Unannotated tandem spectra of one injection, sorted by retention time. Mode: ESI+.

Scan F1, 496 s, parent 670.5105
5 to 20%: [184.8878 463.2151 488.2269 507.8037 389.2413 605.5603 319.1331 337.1660 340.8152 468.7293 541.8280 649.6434 503.2625]
over 20%: [670.5112 133.0871 293.1900 195.1550 331.9591 498.8038 349.2676 216.9227 659.9648 667.9815 157.1207 300.3026 610.1282 267.1039 667.5705]

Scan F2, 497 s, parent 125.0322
over 20%: [105.1422 107.0609]

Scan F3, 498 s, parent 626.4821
5 to 20%: [454.8585 265.1029 177.1093 255.2750 412.7478 278.8286 106.9457 514.7032 89.0574 190.9071 239.1518 447.3766 498.2798 492.7792 286.8220 551.3322 552.3315 624.3320 406.8178 184.8932 426.8173 621.5634]
over 20%: [626.4790 111.1157 609.5045 452.2420 370.8840 289.0822]

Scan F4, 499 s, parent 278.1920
over 20%: [278.1935 117.0692 90.9850 155.0838 256.8876 131.0374 191.0800 203.0819 276.2616 167.0276]

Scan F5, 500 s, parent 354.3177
over 20%: [331.3018 328.9412 131.0897 129.0741 332.3057 241.0306 251.2821 157.1056 333.3110 244.1423 113.1344 352.2233 128.9567 315.0194 311.3185 216.9224 293.2577]

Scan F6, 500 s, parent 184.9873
over 20%: [143.9603 163.9668 126.9665 117.9830 116.9703 148.9613 145.9582 133.9756 161.9673 171.9761]

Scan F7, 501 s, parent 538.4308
5 to 20%: [133.0866 454.7393 462.7824 257.0182 441.8221 310.8241 230.8143 369.7856 216.9283 182.0924 323.1690 494.6870 450.7926 536.6017 388.0611]
over 20%: [538.4318 493.4017 283.1704 449.3966 176.8910 343.3223 521.4354 313.1205 494.4026 302.8015 341.4206 172.9995 521.3947]

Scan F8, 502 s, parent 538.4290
over 20%: [308.2218 89.0629 133.0855 164.9070 336.8443 266.9020 497.6669 225.0458 523.4118 430.1993 337.0997 492.8888 435.8293 448.1414 202.8665 312.1923 521.4262 363.9407 205.1039 493.4066 174.1046 324.8471 346.7859 223.0878 457.7964 418.7072 494.4104 521.7531]

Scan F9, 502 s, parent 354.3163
over 20%: [331.2960 218.9502 184.8767 216.9311 238.9086 117.0713 266.2885 142.1336 297.2164 85.0988 99.0621 313.3068 213.1414 223.1917 350.3080 172.9498 198.9330 226.9599 319.3066 332.2954 242.8517 331.3466 349.3077 129.0718 315.2804 336.1806 253.2902 310.8239]

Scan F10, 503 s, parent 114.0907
over 20%: [114.0907 96.0794]

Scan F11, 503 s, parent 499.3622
up to 5%: [227.0664]
5 to 20%: [451.4005 191.9025 89.0629 280.9134 404.7509 466.1841 226.9615 246.8927 496.5766 252.8759 302.9328 464.6916 132.9857 424.7452 497.4185 476.9894 215.0467 284.8051]
over 20%: [499.3604 135.0038 141.8920]

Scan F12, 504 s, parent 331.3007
over 20%: [284.8085 331.2990 313.2914 249.1656 149.0571 162.9080 80.9581 255.8976 326.9107]

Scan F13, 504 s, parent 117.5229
5 to 20%: [85.1575]
over 20%: [101.1466]

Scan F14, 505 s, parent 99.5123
over 20%: [99.5119 98.0065]

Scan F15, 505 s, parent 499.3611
5 to 20%: [344.8786 405.0032 190.9015 184.8849 454.7225 473.7391 483.1662 496.5779 302.8466 226.9505 362.9254 456.8360 295.0853 354.9972]
over 20%: [499.3659 241.2251 252.8792 232.1028 411.1514 460.2330 309.1931 401.7253 496.3909 184.9039 497.3766 438.7855 262.9095 284.8173]

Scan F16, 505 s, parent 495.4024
over 20%: [355.0084 453.3754 176.9836 177.1132 362.9330 449.3970 347.2121 355.6904 297.8304 479.3918 448.7902 493.5205 253.8919 449.4305 326.7312 276.8700 225.0341 425.8319 426.7061 427.8362 482.3188 477.3763 476.4169 184.8917 96.9231 493.8253 201.0614]

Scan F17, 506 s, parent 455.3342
up to 5%: [120.9162 302.8155 450.1431 293.0774]
5 to 20%: [246.1188 184.8876 358.7752 255.0907 426.6938 153.0925 156.1180 381.3159 389.2880 430.6905 441.3252 381.3858 452.2460 342.7996 249.9101 112.8724 452.4828 428.4903]
over 20%: [455.3376]

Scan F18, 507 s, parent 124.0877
5 to 20%: [104.0584]
over 20%: [124.0855]

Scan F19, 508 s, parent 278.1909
up to 5%: [127.9811]
5 to 20%: [121.0868 219.0329]
over 20%: [278.1904 261.9210 162.9017 234.1302 261.8953 161.9187 207.1190 192.0872 203.0877 160.0119 184.8823]

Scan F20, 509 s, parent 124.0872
5 to 20%: [117.8428]
over 20%: [124.0869]

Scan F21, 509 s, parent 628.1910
over 20%: [371.1037 299.0651 223.0652 285.0122 297.0771 281.0503 355.0697 373.0991 357.0663 445.1273 225.0445 267.0009 359.0322 372.1017 216.9255 626.4803 268.0011 268.9706 507.3016 244.0617 287.0213 446.1212 248.9776 134.1598 300.0594 301.0745 345.2258 354.1138]

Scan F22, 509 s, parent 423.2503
over 20%: [377.2185 284.8087 359.2041 145.0160 402.2116 170.9921 190.9984 116.9833 189.0070 203.0536 405.3674 384.2135 421.2294 187.0266 421.3151 167.0379 401.2274 378.2254 418.2562 191.0279 158.9975 271.2556 157.0035 255.0843 391.1415 400.0616 173.0101 400.2892]

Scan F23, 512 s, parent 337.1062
5 to 20%: [190.9042 218.8739 324.3639]
over 20%: [337.1038 298.3109 228.1222 168.0337 83.0826 319.8115 140.9039 335.2848 308.9135]

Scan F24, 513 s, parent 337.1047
5 to 20%: [233.9019 251.9220 300.2020 151.0135 238.2545 298.8395 253.9232 256.0978 186.0163 295.9940]
over 20%: [337.1013 298.3167 269.8720 123.1339 90.0656 294.1398]

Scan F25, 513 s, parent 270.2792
over 20%: [270.2817 251.1621 226.1027 211.0712 237.1083 198.9946 253.1003 201.0132]

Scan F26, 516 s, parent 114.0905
over 20%: [114.0928]

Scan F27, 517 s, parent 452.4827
5 to 20%: [434.2541 168.0415 403.3327 219.0622 407.3430 413.2341 224.8612]
over 20%: [452.4769 405.3514 185.0986 442.7672 329.8144 390.8074 285.8146 247.0147 287.1485 195.1271 200.2042]

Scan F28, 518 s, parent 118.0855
over 20%: [118.0852 117.0757]

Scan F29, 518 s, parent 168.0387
over 20%: [168.0396 151.0142]

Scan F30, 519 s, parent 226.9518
5 to 20%: [161.9719 186.0059]
over 20%: [158.9646 90.9766 139.9876 186.9769 119.9759 82.9432 145.9584 184.9852 151.1116 204.0153 181.9693 179.9769]

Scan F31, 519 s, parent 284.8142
over 20%: [202.0212 283.1808 255.9107 263.9068 281.8943 247.2400 251.9114 279.9057 192.8789 158.9676 245.8883 263.0162 233.8994 240.8766 216.9169]

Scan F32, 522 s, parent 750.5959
5 to 20%: [301.1407 324.8047 347.6978 175.1347 323.7021 415.2951 189.0147 191.8036 207.0133 747.5854 366.1291 413.3251 168.0390 311.3153 360.3227 414.3383 424.9958 302.1449 310.1974 497.7830 495.6740 509.4535 667.7502 748.6271 404.7476 497.4017]
over 20%: [413.2662 414.2685]

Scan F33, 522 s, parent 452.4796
5 to 20%: [435.3696 255.1417 302.1511 382.7656 249.9103 407.3433 82.9414 438.2697 379.8774 171.0052 408.1703 320.9219 405.8561 413.3152 429.9444 302.8295 216.9256 382.7383 450.1983 413.4041 430.1382]
over 20%: [413.2645 414.2752 284.8123 405.3837 389.7866 184.9013 140.9017]

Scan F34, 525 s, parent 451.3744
5 to 20%: [237.1728]
over 20%: [451.3705 271.0394 309.1336 268.8511 200.2025 344.3987 433.3927 226.9586 322.7904 431.8257 344.7604 336.7788 360.6981 435.3400 429.1817 410.9458 407.8646]

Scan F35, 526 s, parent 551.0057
5 to 20%: [137.0279]
over 20%: [184.8903 115.9662 273.9502 538.5007 136.9697 208.1387 328.0296 528.9938 183.2074 360.7547 539.5068 172.8531 539.9918 543.3971 537.9703 402.7458 536.9956 384.8175 190.8987 175.1319 202.9969 519.7573 388.9780 243.1711 504.8462 549.4381 343.7608]

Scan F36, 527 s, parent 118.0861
over 20%: [118.0863 98.9593]

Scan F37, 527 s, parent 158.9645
over 20%: [90.9750 143.0809 135.9665]

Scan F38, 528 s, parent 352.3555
over 20%: [352.3543 146.9373 158.9623 95.0882 331.3105 124.1110 202.8496 216.9224 315.2946 329.8394 308.2952 309.1545 295.1001 315.1711 281.9005]

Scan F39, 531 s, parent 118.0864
over 20%: [118.0862 74.9357]

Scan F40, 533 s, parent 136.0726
over 20%: [117.9571 136.0701 102.9582]

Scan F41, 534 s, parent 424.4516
up to 5%: [389.3587]
5 to 20%: [362.2593 218.9240 285.8162 344.8012 421.7520 183.1187 332.7671 385.7309 242.0689 167.0611 397.2238 302.7914 388.7117 389.2607 358.8318 303.1547 392.7986 388.8764]
over 20%: [424.4570 376.8340 200.1971 184.8888 216.9226 297.7997 391.3029 422.3891]

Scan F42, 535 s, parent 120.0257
up to 5%: [109.1961]
over 20%: [108.5177 100.0082]

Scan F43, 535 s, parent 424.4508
5 to 20%: [289.7887 306.9041]
over 20%: [424.4486 259.9395 351.8353 228.1642 259.1324 90.9774 309.2105 323.3263 120.9883 184.8905 422.2743 107.9677 188.9207 302.8291 262.9513 374.1949 218.9238 189.1476 284.8186 378.8251 215.0555 382.9246 405.3232 401.2472]

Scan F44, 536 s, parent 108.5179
over 20%: [91.8746]

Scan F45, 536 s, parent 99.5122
over 20%: [99.3116 100.0109]

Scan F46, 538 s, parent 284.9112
over 20%: [228.8944 279.9048 233.8991 258.8829 216.9283 80.9582 280.9002 82.9431 251.9082 238.8750 283.2209 227.1563 202.8723 241.8893 220.8725 253.8981 261.8962 263.8903 217.1040]

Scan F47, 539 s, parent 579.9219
over 20%: [115.1115 324.9048 410.0356 117.0951 330.2405 337.1000 347.2696 231.2011 555.6392 578.3167 173.1527 252.8729 453.9385 542.3412 278.2411 552.6395 186.1142 577.2367 184.0668 572.4323 243.1804 487.1903 380.7610 391.2358 544.3940 475.2980 495.7179 511.8339]

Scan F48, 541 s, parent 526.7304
over 20%: [190.8978 483.4022 141.1613 280.8170 322.8083 523.6169 431.2270 456.7638 312.9342 280.8536 447.7146 437.8199 96.9231 258.8958 506.5451 133.0683 313.9337 297.8579 190.9262 353.7921 470.9006 177.1079 509.3947 382.3293 133.0844 188.9126 388.8644 401.9843]

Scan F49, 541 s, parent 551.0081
5 to 20%: [413.7312 454.9344]
over 20%: [115.9663 539.5070 190.9015 402.7460 201.1883 527.9839 229.9152 524.7138 117.9636 284.8053 537.0118 431.8877 319.9821 291.8636 500.7409 506.6610 528.1255 200.8839 356.7448 451.0672 473.3411 242.8488 537.4404 437.8823 326.8786 387.0984]

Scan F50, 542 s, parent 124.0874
5 to 20%: [124.0364 123.0921 123.9694 123.0746]
over 20%: [124.0870]

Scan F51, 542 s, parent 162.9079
over 20%: [133.9941 100.9588 117.9637 116.9532 128.9658 79.9774 162.9079]

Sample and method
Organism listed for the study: Homo sapiens
Mass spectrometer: maXis
Preparation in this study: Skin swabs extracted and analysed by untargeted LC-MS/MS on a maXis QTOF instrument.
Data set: Skin psoriasis molecular cartography study - full data - Subject 1-22
